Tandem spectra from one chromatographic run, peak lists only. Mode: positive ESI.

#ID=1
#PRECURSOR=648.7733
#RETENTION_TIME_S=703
# Peak m/z,norm. int.
117.0943,0.03
175.1350,0.05
186.1214,0.04
215.1556,0.02
233.1745,0.05
291.2181,0.03
313.1989,0.04
337.1043,1.00
337.1499,0.03
338.1057,0.17
342.2198,0.03
380.2374,0.04
389.2479,0.07
390.2488,0.02
409.2638,0.06
438.2906,0.03
438.7839,0.02
438.8066,0.02
447.2895,0.06
467.3036,0.02
496.3245,0.04
496.8323,0.03
503.3200,0.03
505.3306,0.07
506.3336,0.02
525.3487,0.03
525.8522,0.04
563.3770,0.06
564.3776,0.03
621.4247,0.03
622.4153,0.05
645.4923,0.03
646.4654,0.06
646.5183,0.03
648.7723,0.19

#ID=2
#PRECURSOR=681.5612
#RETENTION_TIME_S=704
# Peak m/z,norm. int.
137.0981,0.02
153.0919,0.03
177.1613,0.02
183.1030,0.02
209.1166,0.02
249.1532,0.03
267.1561,0.03
279.1595,0.03
283.2614,0.04
284.2653,0.06
297.1671,0.03
325.2107,0.02
337.1055,0.34
338.1075,0.11
343.2233,0.04
361.2378,0.11
362.2366,0.04
365.1345,0.79
366.1385,0.14
367.1305,0.05
379.2438,0.03
399.2159,0.02
401.2265,0.16
679.5453,0.03
681.5621,1.00

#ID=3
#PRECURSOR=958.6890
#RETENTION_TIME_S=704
# Peak m/z,norm. int.
99.0800,0.09
115.0732,0.12
117.0910,0.40
157.1233,0.12
175.1335,0.45
186.1209,0.20
206.1399,0.09
215.1500,0.15
233.1753,0.40
244.1662,0.18
270.7095,0.10
273.1915,0.24
291.2156,0.21
299.7288,0.10
302.2053,0.19
331.2334,0.10
331.7244,0.09
357.7752,0.10
360.2505,0.12
367.2698,0.13
389.2714,0.14
418.7964,0.08
447.2903,0.13
505.3351,0.10
616.4609,0.08
621.4161,0.30
737.4965,0.10
795.5451,0.13
853.5938,0.08
911.6339,0.11
954.6938,0.11
955.7009,0.34
956.1506,0.08
956.2128,0.41
956.7281,0.12
958.6865,1.00

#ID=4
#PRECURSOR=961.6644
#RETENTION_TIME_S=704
# Peak m/z,norm. int.
99.0755,0.12
115.0768,0.14
157.1222,0.17
175.1307,0.14
186.1241,0.27
206.1392,0.26
215.1565,0.28
233.1749,0.11
244.1684,0.14
273.1842,0.23
291.2134,0.10
302.2038,0.18
331.2266,0.14
360.2494,0.29
360.7449,0.11
365.1344,0.18
389.2632,0.10
447.2952,0.11
505.3402,0.19
563.3803,0.24
619.4005,0.18
621.4142,0.17
622.4272,0.10
679.4583,0.15
737.4951,0.22
738.4970,0.14
796.5479,0.14
854.5955,0.10
911.6176,0.11
957.7014,0.15
957.7424,0.15
958.1760,0.57
958.6895,1.00
959.1881,0.97
959.7027,0.35
961.6672,0.74

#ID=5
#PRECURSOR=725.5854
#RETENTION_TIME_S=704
# Peak m/z,norm. int.
93.0694,0.10
107.0845,0.09
149.0988,0.06
167.1069,0.09
183.1131,0.06
194.0912,0.07
207.1384,0.09
218.9149,0.06
226.9582,0.06
227.1974,0.05
243.2278,0.06
255.2310,0.06
279.1959,0.06
283.2575,0.07
284.2674,0.14
331.1817,0.06
337.0981,0.06
346.2652,0.06
377.2296,0.12
378.2402,0.06
383.3685,0.06
396.3680,0.06
399.1360,0.06
400.7631,0.06
413.2631,0.10
417.2144,0.07
438.3006,0.07
443.2612,0.06
660.4871,0.06
677.4156,0.06
721.6238,0.07
722.5482,0.08
722.6120,0.06
723.5658,0.20
723.6149,0.16
725.5818,1.00

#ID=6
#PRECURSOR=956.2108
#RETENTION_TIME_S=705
# Peak m/z,norm. int.
115.0781,0.46
117.0916,0.93
157.1216,0.49
159.1366,0.41
175.1318,0.78
186.1223,0.32
215.1426,0.42
233.1752,1.00
235.1606,0.26
244.1655,0.51
273.1853,0.59
291.2158,0.27
293.2026,0.22
300.2275,0.25
302.2069,0.39
328.7511,0.25
360.2471,0.30
389.2681,0.22
447.2885,0.28
447.3116,0.25
523.3839,0.30
561.3533,0.22
563.3739,0.38
621.4167,0.40
674.4979,0.30
679.4573,0.36
680.4637,0.24
737.5012,0.25
738.4916,0.21
795.5370,0.45
853.5756,0.34
911.6270,0.30
952.7307,0.20
953.7166,0.42
954.6837,0.30
956.2142,0.98

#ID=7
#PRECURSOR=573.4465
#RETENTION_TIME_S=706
# Peak m/z,norm. int.
131.0864,0.08
141.1271,0.08
145.1064,0.09
153.0974,0.09
164.9269,0.10
175.1093,0.11
194.1233,0.08
217.1952,0.11
227.1969,0.65
233.0798,0.14
233.1151,1.00
234.1226,0.21
251.1271,0.10
255.9249,0.10
261.1016,0.13
261.1449,0.42
262.1021,0.08
271.1876,0.15
283.2594,0.19
284.1701,0.08
289.1705,0.09
291.1656,0.09
291.1922,0.27
293.1760,0.08
311.2924,0.27
337.1050,0.15
365.1348,0.09
366.1295,0.09
384.3261,0.10
437.3622,0.14
438.3739,0.09
459.3278,0.09
505.3221,0.09
571.4362,0.09
571.4993,0.08
573.4492,0.63

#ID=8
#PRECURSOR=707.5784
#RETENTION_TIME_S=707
# Peak m/z,norm. int.
109.0633,0.02
115.0558,0.02
117.0913,0.02
127.0747,0.02
135.1181,0.03
183.1004,0.02
185.1276,0.02
191.1398,0.02
195.1035,0.02
207.1302,0.02
211.0807,0.02
211.1374,0.02
233.1759,0.02
239.1633,0.02
267.1532,0.02
279.1571,0.02
297.1715,0.02
309.2750,0.07
310.2860,0.06
311.2941,0.16
312.2947,0.04
313.3040,0.02
337.1082,0.02
365.1341,0.60
366.1396,0.12
367.1420,0.05
369.2385,0.02
439.0313,0.02
485.3322,0.02
506.6674,0.02
570.8448,0.02
704.4451,0.02
704.5602,0.04
705.5203,0.03
705.6215,0.03
707.5784,1.00

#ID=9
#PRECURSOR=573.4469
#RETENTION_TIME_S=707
# Peak m/z,norm. int.
105.0722,0.04
163.0770,0.03
168.1536,0.06
195.1120,0.04
202.1554,0.05
211.2094,0.05
212.1316,0.09
217.1232,0.04
227.2004,0.30
233.1128,1.00
234.1116,0.13
235.1298,0.07
247.1275,0.05
251.0860,0.05
251.1278,0.10
261.1428,0.14
262.1482,0.09
263.1590,0.07
269.2329,0.04
271.1930,0.09
272.1968,0.05
283.2645,0.14
291.1915,0.44
317.1661,0.05
337.1078,0.14
365.1342,0.07
425.3657,0.05
437.3610,0.12
438.3548,0.08
439.3583,0.04
459.3322,0.04
529.4319,0.05
532.9929,0.04
553.4041,0.03
571.4830,0.04
573.4492,0.73

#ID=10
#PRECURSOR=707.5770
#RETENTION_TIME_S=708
# Peak m/z,norm. int.
120.1037,0.02
136.1194,0.03
137.0991,0.02
147.1152,0.04
152.1082,0.02
167.1058,0.02
195.1426,0.02
222.1535,0.02
243.1708,0.02
249.1483,0.02
269.2493,0.02
300.0610,0.02
301.1085,0.02
309.2793,0.05
310.2813,0.08
311.2930,0.15
312.3015,0.09
323.2355,0.02
339.1132,0.03
365.1344,0.58
365.3540,0.03
366.1408,0.23
367.1400,0.02
377.2509,0.02
379.2580,0.03
421.3184,0.02
427.3503,0.02
447.2941,0.04
501.3950,0.03
513.4136,0.02
632.5329,0.02
645.7472,0.02
704.5364,0.04
705.5278,0.06
705.5761,0.03
707.5793,1.00

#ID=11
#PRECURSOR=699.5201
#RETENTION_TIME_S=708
# Peak m/z,norm. int.
95.0842,0.03
107.0477,0.03
111.1143,0.02
133.0967,0.02
164.0815,0.03
168.1096,0.02
177.1293,0.02
217.1607,0.02
227.1706,0.02
239.1654,0.02
240.0836,0.03
263.1953,0.02
309.2789,1.00
310.2823,0.14
314.3081,0.02
319.1933,0.02
323.2317,0.02
361.1635,0.02
361.2374,0.05
387.2100,0.04
387.2472,0.06
389.2163,0.02
395.3819,0.02
401.2275,0.12
402.2310,0.03
438.3093,0.03
472.3804,0.02
484.3418,0.02
505.3529,0.02
645.3593,0.03
679.6043,0.02
696.5892,0.07
697.5466,0.09

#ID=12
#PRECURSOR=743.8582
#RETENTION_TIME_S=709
# Peak m/z,norm. int.
99.0811,0.19
117.0920,0.41
157.1220,0.34
175.1319,1.00
215.1457,0.34
216.9205,0.21
218.9198,0.20
233.1721,0.69
244.1659,0.21
291.2135,0.40
293.1997,0.19
309.2761,0.32
313.1996,0.21
331.2083,0.37
335.2927,0.17
380.2440,0.20
389.2524,0.26
409.2614,0.33
409.7627,0.18
438.2828,0.38
439.2974,0.17
447.2880,0.29
456.8208,0.19
467.3073,0.33
496.3335,0.25
505.3346,0.54
563.3841,0.27
575.4163,0.17
621.4169,0.30
622.4236,0.22
679.4600,0.34
680.4620,0.28
737.4988,0.28
738.4929,0.20
741.5216,0.35
741.5729,0.44

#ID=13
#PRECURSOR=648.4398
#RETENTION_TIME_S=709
# Peak m/z,norm. int.
117.0893,0.04
151.1107,0.02
157.1245,0.04
175.1287,0.05
206.1428,0.02
215.1407,0.03
233.1749,0.07
273.1855,0.03
283.2582,0.02
337.1026,1.00
338.1059,0.11
351.7219,0.03
380.2470,0.05
389.2526,0.08
409.2691,0.04
447.2935,0.05
448.2950,0.03
496.3267,0.05
505.3362,0.06
506.3283,0.03
563.3750,0.10
621.4155,0.06
622.4300,0.04
623.4260,0.03
634.5730,0.02
645.4875,0.10
645.5352,0.03
646.5029,0.03
648.4341,0.20

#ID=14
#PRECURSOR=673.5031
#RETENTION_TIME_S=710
# Peak m/z,norm. int.
111.0811,0.05
133.0980,0.08
141.0934,0.03
149.0563,0.04
171.1205,0.03
173.1288,0.04
187.1713,0.03
193.2025,0.05
210.1881,0.04
217.1608,0.04
225.1508,0.04
283.2634,1.00
285.0262,0.03
285.2603,0.04
300.2960,0.04
325.2720,0.07
333.1982,0.03
337.1056,0.04
356.2899,0.04
361.2295,0.04
370.2587,0.04
371.2397,0.04
385.2237,0.04
386.2387,0.09
387.2578,0.12
389.2336,0.08
391.2474,0.04
447.3176,0.04
505.3300,0.03
549.4072,0.05
648.4312,0.04
648.7726,0.04
670.5009,0.04
670.5784,0.04
671.5168,0.21
673.4973,0.27

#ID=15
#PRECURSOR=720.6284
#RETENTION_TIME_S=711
# Peak m/z,norm. int.
106.0723,0.09
109.1246,0.11
137.0959,0.12
149.1308,0.12
158.9682,0.09
173.0918,0.07
203.1915,0.07
209.1142,0.08
215.1491,0.07
225.1890,0.08
227.1974,0.07
239.1253,0.08
268.1600,0.07
280.2253,0.07
283.2614,1.00
284.2674,0.38
297.1920,0.10
299.2665,0.09
309.2768,0.09
311.1305,0.09
325.2694,0.07
384.3315,0.09
395.3600,0.06
405.2604,0.07
415.3430,0.07
437.3386,0.08
438.3040,0.15
463.3000,0.06
465.3728,0.09
549.4085,0.13
550.4174,0.12
553.3639,0.08
717.5223,0.17
717.5775,0.17
718.5335,0.13
720.6379,0.11

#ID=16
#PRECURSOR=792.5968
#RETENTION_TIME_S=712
# Peak m/z,norm. int.
99.0434,0.11
109.1002,0.11
121.1059,0.07
153.0916,0.12
157.0985,0.08
165.1658,0.07
175.1482,0.10
183.2094,0.08
186.1242,0.10
195.0988,0.13
196.0960,0.08
217.1244,0.10
243.1673,0.09
303.2314,0.08
309.2781,0.07
383.3128,0.09
385.7779,0.08
391.2622,0.08
393.2766,0.08
397.3410,0.08
423.3159,0.08
470.3307,0.08
481.3702,0.08
494.4095,0.07
513.2740,0.08
539.4711,0.08
601.5123,0.08
661.4499,0.09
745.5145,0.08
755.6066,0.09
757.4144,0.07
788.5620,0.11
789.5555,0.16
789.6135,0.21
790.5663,0.18
792.5994,1.00

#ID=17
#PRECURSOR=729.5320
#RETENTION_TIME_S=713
# Peak m/z,norm. int.
117.0894,0.07
135.1111,0.07
150.0689,0.07
153.0906,0.07
173.1380,0.08
189.0896,0.09
190.1268,0.07
205.1089,0.08
211.1469,0.16
215.1709,0.11
223.1290,0.10
227.1642,0.07
239.1572,0.08
245.1455,0.07
249.1905,0.12
265.1317,0.15
295.2576,0.07
311.2190,0.07
330.1369,0.08
337.1110,0.13
377.3195,0.08
391.3898,0.09
417.2510,0.15
418.2232,0.07
419.2364,0.13
447.3201,0.10
455.3041,0.08
475.3033,0.07
675.5779,0.07
725.6008,0.24
726.0220,0.07
726.5887,0.21
727.4695,0.18
727.5121,0.26
727.5850,0.30
729.5272,1.00

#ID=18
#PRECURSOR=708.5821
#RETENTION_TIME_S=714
# Peak m/z,norm. int.
100.0477,0.02
107.0845,0.02
111.0799,0.03
119.0821,0.03
163.1540,0.02
177.1684,0.04
184.1227,0.03
185.8857,0.02
187.1469,0.03
191.1441,0.02
233.0166,0.02
233.1166,0.03
243.1014,0.03
263.1960,0.03
269.2517,0.03
309.2720,0.04
311.2903,0.11
312.2964,0.06
313.2975,0.03
325.2320,0.03
337.1024,0.03
365.1351,1.00
366.1372,0.21
367.1366,0.03
367.2277,0.03
371.2250,0.02
395.1803,0.03
397.2581,0.02
427.2648,0.03
467.3082,0.02
575.4242,0.02
705.5799,0.04
706.4483,0.02
706.5848,0.05
706.6246,0.04
708.5800,0.39

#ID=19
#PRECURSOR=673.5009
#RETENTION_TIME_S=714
# Peak m/z,norm. int.
95.0869,0.07
117.0905,0.05
133.0868,0.07
199.1308,0.05
211.2081,0.05
227.1280,0.10
259.2477,0.06
272.3141,0.05
283.2623,1.00
297.2569,0.05
309.2852,0.06
313.2516,0.05
319.2267,0.08
325.3010,0.05
331.2578,0.07
342.7414,0.07
356.2827,0.05
359.2006,0.05
359.2297,0.06
361.1945,0.05
365.1251,0.07
385.2321,0.14
386.2412,0.07
387.2238,0.05
387.2511,0.07
388.2447,0.05
389.2322,0.09
390.2314,0.08
391.2378,0.07
412.3373,0.05
570.4710,0.06
648.4349,0.21
649.4299,0.05
670.5061,0.12
671.5106,0.08
673.4965,0.60

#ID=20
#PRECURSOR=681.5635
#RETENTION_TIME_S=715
# Peak m/z,norm. int.
207.1363,0.02
217.1554,0.03
279.1549,0.03
283.2647,0.03
337.1028,0.38
338.1107,0.08
339.0949,0.04
343.2187,0.02
365.1339,1.00
366.1366,0.21
367.1421,0.02
399.2174,0.04
401.2242,0.04
628.5109,0.02
679.5524,0.11
681.5657,0.29

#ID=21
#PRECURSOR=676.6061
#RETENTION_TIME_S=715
# Peak m/z,norm. int.
100.1091,0.02
121.1027,0.02
125.0971,0.03
151.1073,0.03
167.1023,0.02
192.1560,0.03
219.1349,0.02
264.2346,0.02
277.1357,0.03
283.2599,0.49
284.2616,0.05
285.2683,0.02
295.1028,0.02
309.2790,0.02
311.2921,0.02
333.1671,0.03
337.1030,0.55
338.1033,0.06
361.1897,0.02
361.2393,0.03
365.1335,1.00
366.1382,0.11
391.2389,0.03
555.3942,0.02
656.5338,0.02
673.4980,0.14
674.5008,0.05
676.6004,0.03

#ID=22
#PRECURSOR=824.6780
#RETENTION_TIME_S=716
# Peak m/z,norm. int.
124.0434,0.09
133.0756,0.07
133.0985,0.08
145.1024,0.11
158.9592,0.07
166.0973,0.08
173.1309,0.07
177.1624,0.11
203.1773,0.07
216.1077,0.11
244.1619,0.09
245.1509,0.09
249.1565,0.07
255.2318,1.00
256.2321,0.18
295.2198,0.07
352.2137,0.09
358.2143,0.07
377.2241,0.07
443.2704,0.09
447.2218,0.09
468.3224,0.11
508.4653,0.11
513.2402,0.08
513.3479,0.12
543.4269,0.09
563.3593,0.09
583.4705,0.08
692.5900,0.08
740.5677,0.07
744.8403,0.10
767.5601,0.08
820.7036,0.15
821.6650,0.22
822.7208,0.08
824.6735,0.29

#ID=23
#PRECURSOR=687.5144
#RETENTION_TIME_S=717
# Peak m/z,norm. int.
119.0826,0.08
122.9348,0.10
157.1018,0.07
209.1368,0.08
223.1724,0.10
233.1500,0.08
239.1382,0.07
243.1338,0.10
255.2320,0.07
283.2635,0.08
289.2458,0.08
293.1688,0.14
311.2992,0.07
337.3042,0.07
345.2459,0.10
365.1193,0.08
377.2229,0.16
383.3714,0.10
391.2449,0.19
400.2138,0.19
401.2317,0.23
402.2270,0.16
403.2385,1.00
404.2456,0.27
443.3506,0.10
447.2887,0.09
485.4219,0.08
550.4144,0.08
560.8419,0.08
563.3618,0.08
589.4431,0.07
612.4178,0.08
683.5522,0.11
684.4944,0.11
685.4946,0.38
687.5117,0.71

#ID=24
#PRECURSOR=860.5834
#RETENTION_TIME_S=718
# Peak m/z,norm. int.
99.0826,0.25
121.0985,0.10
125.1274,0.10
157.1227,0.18
175.1312,0.20
216.1796,0.09
233.1711,0.11
253.1953,0.09
261.1933,0.09
267.1627,0.10
294.2047,0.12
319.2279,0.09
337.1083,0.17
338.1053,0.09
344.9013,0.09
345.2923,0.10
389.2596,0.09
409.2607,0.11
438.2823,0.11
532.4308,0.09
541.4261,0.09
560.2874,0.09
563.3877,0.09
679.4630,0.13
680.6131,0.12
792.5974,1.00
793.5964,0.38
794.5999,0.11
795.5423,0.18
842.7693,0.09
843.7013,0.09
856.6049,0.13
856.6484,0.12
857.6078,0.27
858.5952,0.19
858.6894,0.16

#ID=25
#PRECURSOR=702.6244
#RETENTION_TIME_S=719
# Peak m/z,norm. int.
86.1049,0.05
120.0903,0.05
151.1181,0.05
161.1381,0.04
162.9909,0.04
165.1147,0.05
177.0962,0.06
201.1642,0.04
211.1369,0.06
225.0692,0.04
243.1669,0.04
265.2592,0.04
270.0738,0.04
280.2627,0.05
281.1942,0.06
294.9316,0.06
309.2769,1.00
310.2806,0.25
311.2944,0.60
361.2112,0.06
361.2442,0.08
365.1339,0.25
365.2523,0.05
372.0876,0.04
373.1927,0.08
391.2401,0.05
393.3090,0.04
401.2220,0.13
402.2170,0.08
415.2856,0.07
419.2444,0.05
422.3708,0.05
437.3375,0.05
467.3047,0.06
699.5205,0.33
700.5198,0.17

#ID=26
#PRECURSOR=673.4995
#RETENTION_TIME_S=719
# Peak m/z,norm. int.
137.1347,0.15
147.1139,0.12
148.0896,0.10
217.1684,0.08
224.0958,0.09
226.9469,0.09
245.2273,0.10
283.2625,1.00
284.2661,0.29
294.0866,0.11
294.2181,0.08
295.1597,0.09
308.2615,0.09
311.3015,0.10
333.1653,0.23
345.2072,0.09
359.1789,0.13
360.2282,0.09
365.1456,0.12
381.3071,0.08
385.2352,0.11
389.2355,0.13
393.2706,0.10
472.3770,0.10
483.3867,0.08
485.3556,0.09
493.4382,0.08
549.4542,0.11
648.0988,0.18
649.0997,0.09
669.6125,0.10
670.4988,0.12
670.9581,0.09
671.5190,0.21
671.5539,0.24
673.5055,0.78

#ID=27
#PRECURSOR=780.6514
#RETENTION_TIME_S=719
# Peak m/z,norm. int.
109.1019,0.11
113.0581,0.08
125.0936,0.15
147.1208,0.08
155.1345,0.10
173.1556,0.12
217.1189,0.08
226.9523,0.15
229.1243,0.08
255.2320,1.00
267.1572,0.15
277.1880,0.10
281.2411,0.09
283.2599,0.44
284.9124,0.10
285.2763,0.09
297.2727,0.14
305.1801,0.08
341.3263,0.09
359.2130,0.09
367.2014,0.09
367.3468,0.08
371.2257,0.09
375.1976,0.10
449.4241,0.08
481.3714,0.08
495.3432,0.19
497.3516,0.18
591.4713,0.08
763.6541,0.08
777.5652,0.09
777.6344,0.10
778.5594,0.12
778.6137,0.16
778.6713,0.14
780.6540,0.31

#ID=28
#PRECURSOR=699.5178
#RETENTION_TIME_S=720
# Peak m/z,norm. int.
111.1209,0.04
152.1130,0.05
161.1027,0.05
163.0757,0.05
213.1046,0.04
231.1369,0.05
233.0796,0.07
237.1606,0.06
264.2786,0.04
275.1718,0.05
284.2651,0.05
293.2210,0.05
309.2763,1.00
310.2760,0.16
315.1387,0.05
319.1883,0.06
345.2402,0.04
353.3107,0.07
361.2426,0.11
362.2422,0.06
385.2371,0.19
395.3680,0.04
401.2335,0.20
402.2320,0.09
405.3484,0.06
408.3306,0.06
413.2669,0.06
417.3282,0.05
575.4073,0.05
576.4323,0.05
634.4346,0.04
667.4608,0.04
678.5950,0.05
696.5635,0.05
697.5497,0.45
699.5163,0.30

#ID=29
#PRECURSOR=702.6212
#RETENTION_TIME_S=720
# Peak m/z,norm. int.
133.0820,0.05
177.1064,0.06
191.1880,0.06
226.9450,0.09
239.1433,0.07
249.1475,0.05
255.9931,0.05
258.2643,0.05
267.1677,0.05
271.2645,0.05
279.2779,0.05
293.2045,0.05
309.2744,1.00
310.2911,0.15
311.2943,0.41
312.2907,0.06
319.1269,0.05
337.1051,0.08
349.2959,0.05
353.2570,0.05
355.0667,0.05
361.2316,0.07
362.2432,0.06
365.1352,0.24
377.2150,0.05
383.3806,0.05
391.2301,0.05
401.2276,0.23
415.2826,0.05
417.2264,0.06
454.9675,0.05
498.3882,0.05
629.5993,0.05
699.5102,0.20
699.5571,0.27
700.5146,0.19

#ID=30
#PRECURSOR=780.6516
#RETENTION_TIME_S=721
# Peak m/z,norm. int.
85.1016,0.11
137.0953,0.08
151.0694,0.09
158.9650,0.17
183.1105,0.14
195.1219,0.12
222.1203,0.09
233.1838,0.11
247.0918,0.10
255.2310,1.00
256.2353,0.36
283.2637,0.27
289.1795,0.15
297.2767,0.21
347.2239,0.11
399.2808,0.09
399.3241,0.10
408.9494,0.10
409.2662,0.12
411.4058,0.09
415.3287,0.10
421.3511,0.09
449.2878,0.09
467.3170,0.15
580.3633,0.09
604.4207,0.09
643.4847,0.12
671.9242,0.10
710.6492,0.11
714.4745,0.14
777.5621,0.10
777.6122,0.18
778.5925,0.15
778.6297,0.16
778.7108,0.14
780.6490,0.19

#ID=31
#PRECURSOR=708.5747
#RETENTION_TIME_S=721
# Peak m/z,norm. int.
83.0496,0.03
89.0596,0.03
100.0406,0.02
121.1034,0.03
147.0623,0.03
153.0950,0.03
157.0966,0.05
158.9639,0.03
167.1111,0.03
184.0707,0.03
199.1641,0.03
203.1839,0.04
219.1337,0.03
245.1493,0.03
257.1504,0.03
259.1652,0.02
311.3012,0.06
312.2972,0.04
359.2176,0.02
365.1335,1.00
366.1376,0.33
367.1481,0.07
367.2115,0.02
368.1466,0.03
381.3042,0.03
389.2521,0.03
391.2163,0.02
399.2207,0.03
453.3027,0.04
555.3801,0.02
575.4205,0.04
641.4211,0.02
643.4614,0.03
705.5295,0.05
705.6292,0.03
708.5797,0.19

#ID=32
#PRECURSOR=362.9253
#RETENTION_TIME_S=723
# Peak m/z,norm. int.
92.0541,0.07
105.0330,0.69
106.0365,0.11
158.9572,0.09
159.1160,0.07
163.0757,1.00
164.0808,0.15
164.9237,0.08
212.1345,0.06
226.9508,0.18
243.0736,0.05
243.0963,0.07
266.1469,0.09
268.2883,0.08
284.2028,0.07
305.2004,0.07
311.1378,0.08
360.3462,0.08
361.2207,0.09

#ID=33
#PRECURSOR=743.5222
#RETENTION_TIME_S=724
# Peak m/z,norm. int.
108.0859,0.21
117.0884,0.20
157.1209,0.32
166.1299,0.25
175.1308,0.47
186.1250,0.52
206.1377,0.17
215.1458,0.41
233.1740,0.97
273.1862,0.28
284.8697,0.21
291.2100,0.33
302.2039,0.24
351.2247,0.17
363.9084,0.17
371.2404,0.30
389.2517,0.36
409.2608,0.20
409.7563,0.17
411.3612,0.23
447.2878,0.40
456.3099,0.18
467.3040,0.29
503.3235,0.25
505.3322,0.49
506.3366,0.26
525.3542,0.26
563.3683,0.27
564.3914,0.23
612.4048,0.19
621.4142,0.56
679.4687,0.32
737.4990,0.42
740.5211,0.17
740.6113,0.17
741.5803,1.00

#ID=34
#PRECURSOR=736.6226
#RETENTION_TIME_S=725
# Peak m/z,norm. int.
108.0848,0.11
121.0995,0.10
134.0886,0.08
151.1097,0.17
157.1234,0.22
159.1333,0.08
164.1101,0.09
175.1338,0.18
189.1151,0.09
197.1182,0.12
219.2162,0.09
221.1400,0.09
225.1555,0.13
233.1717,0.24
255.2313,1.00
261.1150,0.09
277.1500,0.08
283.2604,0.36
284.2615,0.14
297.2870,0.15
309.2735,0.12
350.2027,0.08
351.2277,0.11
365.1417,0.11
375.2187,0.08
427.2334,0.15
453.2947,0.15
463.3433,0.10
505.3329,0.09
510.4282,0.11
516.3358,0.10
733.5472,0.10
733.6043,0.10
734.4702,0.09
734.5569,0.16
736.6293,0.15

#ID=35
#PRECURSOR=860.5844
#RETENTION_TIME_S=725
# Peak m/z,norm. int.
99.0770,0.11
101.0977,0.09
117.0910,0.16
157.1232,0.20
159.1434,0.11
175.1294,0.11
233.1734,0.17
337.0976,0.09
351.7317,0.09
362.9335,0.09
390.2534,0.09
447.2790,0.10
485.3143,0.14
505.3337,0.09
519.4296,0.09
563.3651,0.21
621.4268,0.09
662.5997,0.11
664.6241,0.10
680.6197,0.17
721.5723,0.14
728.4941,0.12
792.5927,1.00
793.2188,0.09
793.5855,0.46
794.5951,0.15
795.5751,0.11
801.5455,0.09
854.5948,0.14
856.6356,0.13
857.6051,0.15
857.6802,0.10
857.7226,0.13
857.9616,0.11
858.6289,0.13
858.7501,0.11

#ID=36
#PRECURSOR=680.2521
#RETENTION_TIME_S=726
# Peak m/z,norm. int.
283.2585,0.11
284.2617,0.02
337.1034,0.43
338.1052,0.08
361.2334,0.04
365.1336,1.00
366.1371,0.21
367.1357,0.04
399.2190,0.04

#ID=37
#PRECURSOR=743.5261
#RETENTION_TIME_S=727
# Peak m/z,norm. int.
99.0797,0.15
115.0708,0.15
117.0890,0.75
123.1183,0.19
157.1212,0.46
186.1235,0.19
215.1620,0.21
233.1738,0.53
247.8318,0.32
273.1838,0.31
289.1726,0.15
291.2205,0.23
331.2197,0.19
349.2532,0.20
371.2342,0.15
389.2521,0.20
407.2986,0.15
409.2606,0.20
437.2781,0.18
438.2852,0.26
438.7923,0.18
447.2953,0.42
495.3228,0.17
496.3288,0.49
505.3375,0.41
523.3767,0.19
551.8935,0.17
554.3815,0.18
554.8657,0.29
563.3728,0.24
616.4695,0.14
621.4147,0.27
679.4615,0.52
737.5020,0.35
740.6133,0.47
741.5813,1.00

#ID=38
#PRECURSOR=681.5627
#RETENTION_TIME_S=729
# Peak m/z,norm. int.
207.1392,0.02
233.0771,0.02
337.1044,0.56
338.1052,0.09
343.2231,0.03
365.1354,1.00
366.1375,0.22
367.1398,0.03
399.2142,0.03
401.2256,0.03
613.4911,0.02
664.6210,0.03
679.5493,0.04
681.5654,0.26

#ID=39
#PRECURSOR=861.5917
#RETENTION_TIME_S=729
# Peak m/z,norm. int.
115.0719,0.05
117.0901,0.13
171.1205,0.06
175.1367,0.06
186.1193,0.06
192.1619,0.06
219.2145,0.06
257.1051,0.07
267.2722,0.07
332.2336,0.05
337.1163,0.06
409.2654,0.06
425.3840,0.06
438.2922,0.07
447.2810,0.07
496.3178,0.06
515.3661,0.06
540.3938,0.06
621.4097,0.07
677.5779,0.06
679.4583,0.08
680.6037,0.06
690.4739,0.11
728.9897,0.07
737.4958,0.10
767.5137,0.05
792.5934,1.00
793.6053,0.72
794.6050,0.17
795.5438,0.08
853.5987,0.06
857.6214,0.07
858.6468,0.09
858.7370,0.09
859.6236,0.13
859.7039,0.12

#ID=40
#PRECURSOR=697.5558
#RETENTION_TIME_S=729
# Peak m/z,norm. int.
115.0736,0.07
159.0581,0.06
161.1290,0.06
163.1143,0.06
163.1473,0.07
189.0897,0.05
195.1062,0.07
201.1626,0.06
207.1649,0.07
233.1825,0.06
251.1383,0.08
277.1830,0.06
280.2591,0.09
283.2591,0.13
284.2640,0.05
292.0869,0.07
305.2498,0.06
318.1971,0.06
357.1970,0.08
357.2432,0.06
362.2830,0.07
365.3711,0.06
383.2154,0.06
385.2020,0.07
386.2310,0.06
387.2466,0.06
395.3659,0.08
412.2453,0.06
413.2576,0.14
438.7900,0.08
481.3352,0.05
495.3562,0.07
631.4673,0.19
695.5798,0.37
695.7408,0.06
697.5621,1.00

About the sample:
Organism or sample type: Homo sapiens
MS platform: maXis
Study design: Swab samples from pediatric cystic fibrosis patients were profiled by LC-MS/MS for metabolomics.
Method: maXis LC-MS/MS
Clinical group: pediatric cystic fibrosis
Data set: Pediatric CF samples
